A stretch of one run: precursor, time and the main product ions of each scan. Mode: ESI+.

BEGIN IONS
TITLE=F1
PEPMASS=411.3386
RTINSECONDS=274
85.918 69
225.113 69
228.129 80
247.145 64
267.124 71
301.061 62
320.312 71
323.117 100
337.783 78
341.237 78
357.281 87
358.259 78
359.243 64
371.328 58
371.941 69
375.253 75
396.256 60
411.336 64
END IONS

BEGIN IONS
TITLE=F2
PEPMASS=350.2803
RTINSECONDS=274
107.048 54
107.968 70
164.043 93
184.109 78
193.035 89
218.175 70
228.141 85
237.071 91
239.917 80
247.862 61
253.045 65
259.030 100
287.987 72
294.855 72
309.211 85
326.104 72
331.179 57
333.202 61
END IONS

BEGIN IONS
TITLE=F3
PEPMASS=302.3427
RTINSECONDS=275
119.893 10
130.092 12
137.131 12
141.088 11
172.098 10
183.172 21
195.951 13
208.002 11
229.046 16
232.086 11
236.243 21
244.138 10
249.210 10
266.248 100
267.247 32
268.233 12
284.187 10
300.215 12
END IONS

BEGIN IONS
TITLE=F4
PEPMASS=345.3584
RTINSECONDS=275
75.103 23
103.115 28
106.932 29
125.096 32
155.118 19
163.076 28
217.121 32
226.216 100
243.052 20
247.996 33
260.932 43
285.147 22
292.896 28
293.179 30
309.202 34
316.924 25
333.133 26
343.822 32
END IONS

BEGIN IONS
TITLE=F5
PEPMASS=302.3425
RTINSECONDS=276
106.066 39
131.086 42
139.072 36
144.110 35
151.005 47
176.948 41
183.171 42
219.099 50
236.098 40
236.232 48
261.115 58
265.218 39
266.248 100
267.250 38
268.263 39
284.252 41
286.267 49
287.121 38
END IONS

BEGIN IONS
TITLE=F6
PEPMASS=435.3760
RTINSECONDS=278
95.062 76
128.899 69
216.076 62
225.104 67
237.267 79
267.120 79
270.304 78
303.073 76
316.000 76
317.204 79
318.062 74
329.053 85
343.209 71
348.260 69
360.077 81
372.191 100
433.263 100
433.296 74
END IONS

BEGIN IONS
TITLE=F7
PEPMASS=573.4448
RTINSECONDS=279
133.029 66
175.110 70
261.183 66
265.160 91
277.081 67
279.843 81
324.198 100
366.413 82
384.240 64
446.663 100
485.741 76
504.780 91
508.053 79
516.271 85
527.494 66
547.317 64
555.305 61
571.239 69
END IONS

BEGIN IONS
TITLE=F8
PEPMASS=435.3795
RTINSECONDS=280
150.062 73
209.056 96
227.102 44
227.123 94
240.228 63
282.867 71
330.205 83
334.205 96
338.972 83
355.260 100
365.270 58
367.309 83
374.971 67
376.977 73
383.227 81
385.216 77
392.967 65
433.249 98
END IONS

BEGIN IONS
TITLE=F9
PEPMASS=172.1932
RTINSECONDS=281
130.006 75
132.004 91
136.087 60
140.106 79
142.124 81
148.018 100
156.116 89
161.130 79
170.154 100
END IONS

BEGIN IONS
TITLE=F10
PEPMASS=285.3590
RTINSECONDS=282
107.968 12
125.098 18
158.109 15
158.963 13
164.155 24
181.055 27
211.167 14
211.856 24
223.090 31
240.233 100
241.002 15
241.231 41
242.150 8
243.759 9
245.240 10
251.177 20
262.045 16
283.242 11
END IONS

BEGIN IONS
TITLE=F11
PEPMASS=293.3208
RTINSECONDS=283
86.015 5
97.098 22
102.092 30
142.120 21
160.138 100
189.118 22
211.185 3
235.093 26
249.060 30
250.094 25
253.141 20
255.904 8
263.119 17
274.217 24
277.219 42
278.221 27
291.224 24
END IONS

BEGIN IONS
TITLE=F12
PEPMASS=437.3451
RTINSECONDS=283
99.079 30
123.079 25
142.966 36
153.093 25
184.947 30
185.080 29
215.059 33
239.128 25
256.965 28
291.156 27
305.072 27
319.172 31
353.006 25
389.775 25
405.714 24
435.162 25
435.189 29
435.269 100
END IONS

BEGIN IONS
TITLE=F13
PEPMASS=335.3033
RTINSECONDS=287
95.097 93
99.942 25
131.004 89
134.105 53
151.010 60
199.176 100
201.211 56
206.115 58
224.036 53
227.117 100
231.904 53
235.087 49
283.246 33
293.159 49
297.086 67
302.021 89
333.166 71
333.198 58
END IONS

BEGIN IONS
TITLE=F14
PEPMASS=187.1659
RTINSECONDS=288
116.955 55
117.075 86
147.977 76
156.067 80
157.072 73
157.989 92
170.063 88
170.957 92
184.942 20
185.112 100
END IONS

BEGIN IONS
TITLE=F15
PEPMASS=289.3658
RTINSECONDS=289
103.053 27
106.082 34
136.910 37
140.977 32
144.101 33
163.119 34
231.102 34
234.075 29
241.977 42
254.220 25
259.203 30
267.062 34
268.178 38
273.016 29
273.214 100
273.276 38
278.932 33
287.089 29
END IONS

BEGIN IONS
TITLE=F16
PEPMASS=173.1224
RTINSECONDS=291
90.903 55
102.092 65
116.974 52
122.147 9
146.114 33
151.933 61
154.960 79
156.071 100
158.001 56
170.198 61
END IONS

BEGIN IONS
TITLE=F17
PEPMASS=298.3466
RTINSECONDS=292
109.081 18
120.085 42
175.152 25
181.157 28
193.002 12
194.029 65
198.082 14
246.042 51
252.263 38
255.927 45
257.246 100
279.351 43
280.250 54
281.260 18
END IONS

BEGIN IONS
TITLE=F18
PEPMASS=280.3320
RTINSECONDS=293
91.978 54
94.071 68
100.095 70
112.989 51
115.997 22
157.085 65
159.116 84
177.157 49
181.122 78
185.023 79
193.132 100
222.152 62
263.232 64
265.014 54
278.178 86
END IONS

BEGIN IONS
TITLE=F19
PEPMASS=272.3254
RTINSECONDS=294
158.958 55
180.991 100
181.910 50
189.212 12
190.042 80
197.060 87
197.120 43
227.991 42
230.757 33
235.212 53
241.089 61
257.230 64
270.180 32
END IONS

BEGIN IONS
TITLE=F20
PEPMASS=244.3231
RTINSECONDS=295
91.053 91
135.003 72
155.109 59
158.132 78
170.923 43
175.954 100
180.087 62
194.070 28
198.150 81
202.786 84
212.146 76
221.003 83
224.105 22
END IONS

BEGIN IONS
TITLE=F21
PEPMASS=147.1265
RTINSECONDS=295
103.958 71
105.954 100
107.929 71
120.113 81
123.988 77
130.009 69
130.961 50
131.963 74
132.963 52
133.958 61
133.974 58
139.009 48
141.140 39
142.125 77
END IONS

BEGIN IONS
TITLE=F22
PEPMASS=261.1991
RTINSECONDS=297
101.975 79
149.014 100
165.008 70
166.979 49
174.987 89
199.134 68
202.124 49
206.155 70
218.011 62
219.087 68
223.043 30
227.108 47
227.150 23
244.995 92
259.171 66
END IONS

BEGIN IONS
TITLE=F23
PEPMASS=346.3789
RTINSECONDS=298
139.074 43
163.061 36
167.061 93
169.042 67
227.197 100
228.216 53
233.944 81
239.239 50
278.756 52
344.294 36
END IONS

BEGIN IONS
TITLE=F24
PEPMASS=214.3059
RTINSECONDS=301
157.117 54
167.067 66
171.097 100
183.093 94
183.128 78
187.132 75
212.236 55
END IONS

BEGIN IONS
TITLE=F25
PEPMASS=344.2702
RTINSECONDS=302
162.020 100
182.802 9
183.080 15
185.050 16
237.909 13
240.235 32
266.938 13
275.233 11
299.144 17
341.237 14
END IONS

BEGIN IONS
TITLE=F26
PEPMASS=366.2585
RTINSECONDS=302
110.072 78
123.044 81
193.046 58
209.897 68
215.139 63
226.857 80
233.203 69
238.013 54
243.015 68
249.029 63
270.189 100
280.887 78
299.000 64
307.154 54
322.092 51
322.975 71
355.096 64
364.094 54
END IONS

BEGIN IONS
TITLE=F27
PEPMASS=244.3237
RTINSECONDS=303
96.996 97
137.897 8
172.971 78
179.975 100
194.987 75
196.002 90
END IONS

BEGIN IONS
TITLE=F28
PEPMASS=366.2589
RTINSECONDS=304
78.067 22
121.851 65
123.040 22
174.976 100
179.109 86
207.096 67
212.036 78
225.110 44
270.173 49
285.279 56
295.190 83
308.016 49
321.122 83
322.978 49
329.237 24
349.003 51
349.884 78
356.180 30
END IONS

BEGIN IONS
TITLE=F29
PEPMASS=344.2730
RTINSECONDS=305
137.097 46
139.098 20
162.021 58
163.081 43
204.129 28
227.198 45
240.229 100
255.237 39
264.082 35
286.995 42
291.211 35
293.071 29
316.199 41
END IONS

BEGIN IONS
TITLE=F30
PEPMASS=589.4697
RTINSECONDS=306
116.963 56
177.120 56
213.109 100
296.281 56
309.211 63
383.278 74
397.226 81
402.207 54
411.365 64
415.228 77
416.234 60
417.270 62
550.105 63
553.298 68
554.304 93
557.287 56
571.310 90
571.377 89
END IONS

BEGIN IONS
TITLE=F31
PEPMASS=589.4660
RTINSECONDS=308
125.094 53
153.088 30
213.108 52
227.128 76
270.971 35
322.810 35
383.207 61
391.805 31
397.224 32
401.217 62
402.220 36
415.235 100
416.234 43
535.280 35
553.303 95
554.305 40
571.310 55
587.401 31
END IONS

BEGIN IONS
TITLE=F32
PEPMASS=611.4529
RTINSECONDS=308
151.071 71
209.189 59
250.954 88
266.932 71
270.032 79
337.122 67
399.081 67
401.194 78
413.260 67
464.234 67
465.208 64
471.836 62
498.515 78
519.278 72
535.581 83
547.420 66
604.298 100
609.347 60
END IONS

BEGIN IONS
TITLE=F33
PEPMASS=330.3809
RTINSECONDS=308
99.916 23
131.024 19
131.980 20
211.086 16
224.015 17
228.234 22
249.217 26
264.273 27
267.101 28
267.283 21
275.956 21
277.012 17
277.250 38
294.272 100
295.281 37
300.143 21
312.297 27
314.344 16
END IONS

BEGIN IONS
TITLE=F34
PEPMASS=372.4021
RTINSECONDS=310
143.109 66
180.141 60
214.958 49
228.102 53
236.848 53
253.215 60
254.189 57
254.242 100
255.259 51
317.158 61
328.216 53
329.241 49
345.865 72
349.163 60
353.234 52
362.179 53
370.221 49
370.680 58
END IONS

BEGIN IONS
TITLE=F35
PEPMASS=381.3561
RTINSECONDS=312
210.067 32
231.114 20
262.990 23
297.197 36
300.150 18
301.078 24
315.004 20
321.093 26
323.218 29
343.144 30
360.183 35
365.230 8
365.850 27
379.179 18
379.214 31
379.251 100
END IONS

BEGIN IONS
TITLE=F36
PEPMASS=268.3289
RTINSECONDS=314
115.122 10
126.106 22
192.930 100
195.198 33
221.089 76
225.146 53
239.252 76
END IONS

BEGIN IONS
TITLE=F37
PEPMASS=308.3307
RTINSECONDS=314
157.120 65
177.051 64
187.010 62
197.196 45
218.861 68
227.769 56
227.955 50
238.123 59
255.943 100
262.094 61
288.203 44
291.095 41
291.200 48
292.247 50
306.018 59
306.171 44
306.207 67
306.290 56
END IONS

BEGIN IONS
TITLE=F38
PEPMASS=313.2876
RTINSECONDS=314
105.068 89
107.964 60
135.003 70
135.045 98
174.824 79
194.026 58
239.125 77
245.101 58
255.141 42
267.192 67
279.215 60
282.159 56
311.168 100
END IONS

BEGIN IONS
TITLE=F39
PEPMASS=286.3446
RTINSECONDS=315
131.106 19
143.142 31
159.024 18
164.148 21
167.002 13
182.899 17
195.871 14
197.190 24
219.194 16
238.252 37
239.255 34
243.235 20
245.147 17
249.019 24
268.262 100
269.260 23
270.275 20
271.231 16
END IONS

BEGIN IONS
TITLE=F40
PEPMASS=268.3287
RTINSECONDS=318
98.978 88
123.833 75
134.969 88
153.956 61
164.982 45
188.954 100
206.876 79
207.070 84
210.053 68
226.018 71
226.928 96
259.123 91
END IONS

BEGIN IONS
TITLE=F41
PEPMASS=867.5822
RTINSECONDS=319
118.854 21
124.992 16
144.941 21
177.054 19
233.078 16
269.268 16
304.183 22
317.761 21
333.079 19
453.162 100
454.171 27
455.176 24
456.260 18
591.358 15
600.401 18
622.909 16
669.562 17
678.192 18
END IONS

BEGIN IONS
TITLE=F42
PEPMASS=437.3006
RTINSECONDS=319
133.105 33
184.099 23
186.977 23
203.229 25
288.923 26
295.190 27
323.221 25
358.218 23
365.124 23
371.244 100
372.909 28
393.211 37
397.191 29
419.254 27
428.176 33
434.270 34
434.913 25
435.280 53
END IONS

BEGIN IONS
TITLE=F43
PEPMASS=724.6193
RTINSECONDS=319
167.005 13
216.000 12
227.168 15
301.126 13
314.954 12
342.959 18
349.166 13
376.171 12
435.245 15
437.193 100
438.193 74
439.197 12
439.256 17
443.218 12
445.206 14
633.196 12
664.294 13
703.430 14
END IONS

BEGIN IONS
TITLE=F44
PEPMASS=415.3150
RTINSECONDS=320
119.086 100
135.079 26
137.097 24
209.077 26
229.146 27
279.940 25
281.149 23
332.016 34
338.142 28
352.207 29
353.908 24
361.146 29
365.306 35
372.246 36
375.099 25
405.342 33
413.252 41
413.283 35
END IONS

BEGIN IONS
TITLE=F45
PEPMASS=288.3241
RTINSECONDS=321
97.022 40
106.084 28
143.972 28
144.102 36
145.101 28
156.032 39
180.996 19
215.051 32
225.217 26
242.001 24
247.120 31
249.214 37
250.144 32
264.105 28
270.279 100
271.277 62
273.019 31
273.216 68
END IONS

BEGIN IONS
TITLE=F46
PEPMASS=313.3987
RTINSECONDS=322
107.085 73
119.082 54
146.073 67
159.109 75
187.102 46
218.181 62
224.775 59
224.895 60
227.126 73
262.710 46
268.263 100
281.761 29
291.156 54
311.144 79
311.194 49
END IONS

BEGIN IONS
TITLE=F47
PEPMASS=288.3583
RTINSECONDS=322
109.102 53
125.939 47
133.059 78
137.965 57
144.096 62
169.055 72
184.107 75
188.168 49
226.254 55
238.246 49
243.018 55
247.048 47
251.200 66
268.103 53
268.260 72
270.281 100
273.137 66
273.213 74
END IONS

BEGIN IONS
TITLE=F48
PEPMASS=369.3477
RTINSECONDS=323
91.881 24
126.095 24
177.125 24
195.937 20
198.133 26
235.163 17
267.703 35
268.261 100
269.263 25
308.959 20
333.238 20
338.973 30
350.290 25
356.221 22
367.120 25
367.176 20
367.221 20
367.301 37
END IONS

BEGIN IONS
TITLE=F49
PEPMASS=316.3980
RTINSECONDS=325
92.060 63
135.114 63
190.097 58
231.071 77
243.080 52
244.969 45
259.895 52
261.177 11
263.232 79
269.268 55
301.175 100
303.333 53
END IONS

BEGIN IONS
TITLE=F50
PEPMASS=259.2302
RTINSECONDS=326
131.001 96
133.061 100
197.117 68
207.050 66
211.205 94
211.940 62
212.975 66
223.044 92
238.108 100
239.128 64
241.123 98
245.110 86
246.107 82
257.125 86
257.246 62
END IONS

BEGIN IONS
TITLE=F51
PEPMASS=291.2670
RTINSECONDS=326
102.088 33
106.088 44
126.133 38
141.105 43
157.996 35
160.132 100
161.131 33
165.153 22
221.254 31
227.036 22
250.966 27
252.036 23
256.165 34
273.215 70
289.180 33
289.295 23
END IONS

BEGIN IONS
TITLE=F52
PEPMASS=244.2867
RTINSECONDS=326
97.100 21
109.102 27
130.004 21
142.135 26
148.975 24
153.088 26
165.084 23
182.079 27
183.175 100
184.999 24
189.162 23
194.958 29
209.249 24
226.078 22
227.129 26
227.201 56
228.203 23
229.107 23
END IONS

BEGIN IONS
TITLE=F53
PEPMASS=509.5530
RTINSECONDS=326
97.100 30
155.101 25
190.874 26
215.130 26
217.163 29
223.084 25
266.207 100
267.210 29
288.933 28
351.960 31
374.001 25
380.921 28
386.236 25
395.294 28
399.268 26
412.306 33
450.786 33
462.957 39
END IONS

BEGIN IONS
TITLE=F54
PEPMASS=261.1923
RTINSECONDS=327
152.936 41
181.130 43
203.050 54
223.038 52
245.998 48
259.110 34
259.167 100
END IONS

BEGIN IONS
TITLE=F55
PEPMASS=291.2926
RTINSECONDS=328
142.120 68
144.098 42
157.105 46
158.117 42
160.104 54
160.130 62
246.186 55
248.254 100
266.036 45
270.134 49
273.219 61
275.005 68
275.200 58
289.085 100
289.119 52
289.207 48
289.234 17
END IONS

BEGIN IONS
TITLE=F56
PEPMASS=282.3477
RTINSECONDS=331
91.984 75
167.136 51
177.083 63
193.113 54
234.185 49
252.267 56
265.137 100
268.218 67
280.110 38
END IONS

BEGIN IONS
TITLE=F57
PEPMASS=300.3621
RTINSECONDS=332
125.059 9
152.059 14
190.056 9
210.760 7
239.239 10
252.267 10
252.289 10
253.279 7
257.250 9
259.133 11
264.263 12
275.246 11
282.032 10
282.277 100
282.316 7
283.182 10
283.283 25
290.162 12
END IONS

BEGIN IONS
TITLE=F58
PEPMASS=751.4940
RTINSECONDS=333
228.060 31
250.982 33
251.096 32
300.958 30
338.117 41
405.286 30
410.913 29
423.205 29
437.195 100
438.200 29
467.202 40
475.916 29
478.311 29
491.092 34
582.743 29
585.860 29
691.141 30
749.431 35
END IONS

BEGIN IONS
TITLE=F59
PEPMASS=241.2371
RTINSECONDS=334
105.068 80
114.055 69
138.096 67
173.972 100
189.132 49
199.120 75
203.178 82
207.936 65
221.190 49
239.079 67
END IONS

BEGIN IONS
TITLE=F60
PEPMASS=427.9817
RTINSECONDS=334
136.920 40
137.057 21
154.948 35
216.969 32
234.950 20
240.080 29
251.172 29
305.126 51
328.379 20
341.124 44
344.808 21
346.133 100
347.137 47
350.127 22
364.140 45
365.151 21
384.108 20
426.299 23
END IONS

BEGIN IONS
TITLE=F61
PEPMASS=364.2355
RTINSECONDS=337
136.919 38
154.933 51
224.973 27
255.075 49
281.167 33
293.115 35
303.115 45
305.107 54
305.138 31
323.116 100
325.135 32
331.186 42
341.128 35
346.132 55
346.991 44
350.108 30
359.134 46
362.202 50
END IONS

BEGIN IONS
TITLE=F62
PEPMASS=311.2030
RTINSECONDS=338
120.993 36
142.940 100
170.970 54
194.872 38
215.275 58
218.867 31
222.903 52
247.117 41
253.079 41
258.147 39
267.198 40
272.881 53
290.274 46
295.230 58
295.258 41
296.291 44
309.120 26
309.180 52
END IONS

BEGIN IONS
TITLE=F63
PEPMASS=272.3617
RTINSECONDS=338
105.068 64
199.024 83
229.996 79
236.205 100
254.284 71
270.313 86
END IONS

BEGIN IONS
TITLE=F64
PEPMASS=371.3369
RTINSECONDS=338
124.126 44
192.110 49
210.938 48
255.201 43
255.226 100
263.852 37
267.143 38
309.186 35
311.122 35
335.086 57
348.389 39
348.415 31
350.878 34
351.277 41
369.195 35
369.241 31
369.275 41
369.348 39
END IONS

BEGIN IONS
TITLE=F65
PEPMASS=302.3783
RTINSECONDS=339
97.959 13
175.042 23
178.827 13
194.875 16
196.219 2
202.945 17
208.177 14
254.290 23
264.807 4
266.278 19
282.275 17
284.295 100
285.290 27
291.129 15
300.164 18
END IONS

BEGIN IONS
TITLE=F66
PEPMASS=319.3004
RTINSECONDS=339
139.112 42
169.045 45
186.199 36
206.898 39
218.955 45
238.855 55
258.275 31
261.090 40
281.240 38
282.185 33
297.080 45
297.677 44
297.917 34
299.344 37
300.181 35
300.319 36
303.115 38
317.319 100
END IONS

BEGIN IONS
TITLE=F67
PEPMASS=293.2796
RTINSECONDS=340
102.100 40
121.026 36
133.146 39
160.133 100
161.137 44
177.083 64
206.164 36
222.939 51
234.081 46
248.181 42
253.165 25
254.954 57
272.096 51
277.210 42
291.186 36
291.233 53
END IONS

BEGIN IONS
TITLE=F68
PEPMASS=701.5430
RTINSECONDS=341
76.895 75
135.001 68
167.110 63
183.861 68
300.920 67
360.969 61
481.685 95
491.371 60
529.306 84
539.317 58
554.998 74
561.320 75
615.823 63
617.869 61
639.349 60
641.237 61
698.037 100
699.458 72
END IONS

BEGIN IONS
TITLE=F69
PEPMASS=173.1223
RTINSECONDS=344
114.943 96
116.959 89
130.965 62
132.001 91
133.013 77
146.090 53
157.996 100
171.061 98
171.136 85
END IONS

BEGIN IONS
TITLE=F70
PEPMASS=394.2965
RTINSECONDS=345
139.982 62
168.929 48
214.098 49
257.221 41
287.123 52
287.913 62
291.149 71
333.199 15
335.145 57
346.650 72
347.158 30
353.074 52
375.064 56
375.188 100
394.294 36
END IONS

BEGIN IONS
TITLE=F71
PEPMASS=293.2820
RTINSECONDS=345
96.902 27
105.070 34
107.073 26
107.970 23
121.952 22
151.111 27
158.114 35
159.129 25
160.131 100
191.141 22
205.194 24
235.051 24
274.221 30
275.098 28
284.174 43
285.961 25
291.139 38
291.207 26
END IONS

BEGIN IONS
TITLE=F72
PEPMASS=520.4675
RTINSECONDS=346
104.106 63
124.997 100
133.983 54
145.019 74
155.970 49
184.076 67
217.157 49
224.141 63
307.213 79
323.161 75
369.005 64
392.167 63
411.143 63
417.262 59
437.132 51
443.507 60
459.795 58
474.255 54
END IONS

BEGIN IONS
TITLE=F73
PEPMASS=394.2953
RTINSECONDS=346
87.936 68
93.073 84
211.142 98
225.029 59
263.882 100
274.168 80
295.012 79
318.205 61
318.247 64
323.125 100
325.199 61
336.173 55
347.188 55
348.008 64
353.170 70
360.259 54
361.317 86
376.160 57
END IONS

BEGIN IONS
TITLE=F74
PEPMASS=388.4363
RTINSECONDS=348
110.010 32
135.077 34
182.813 23
184.977 31
205.758 31
227.129 30
243.192 32
261.943 32
269.245 100
292.046 27
297.121 28
305.110 30
305.208 31
313.216 22
327.204 30
349.196 22
371.225 24
386.316 32
END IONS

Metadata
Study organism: Homo sapiens
Instrument: maXis
Study: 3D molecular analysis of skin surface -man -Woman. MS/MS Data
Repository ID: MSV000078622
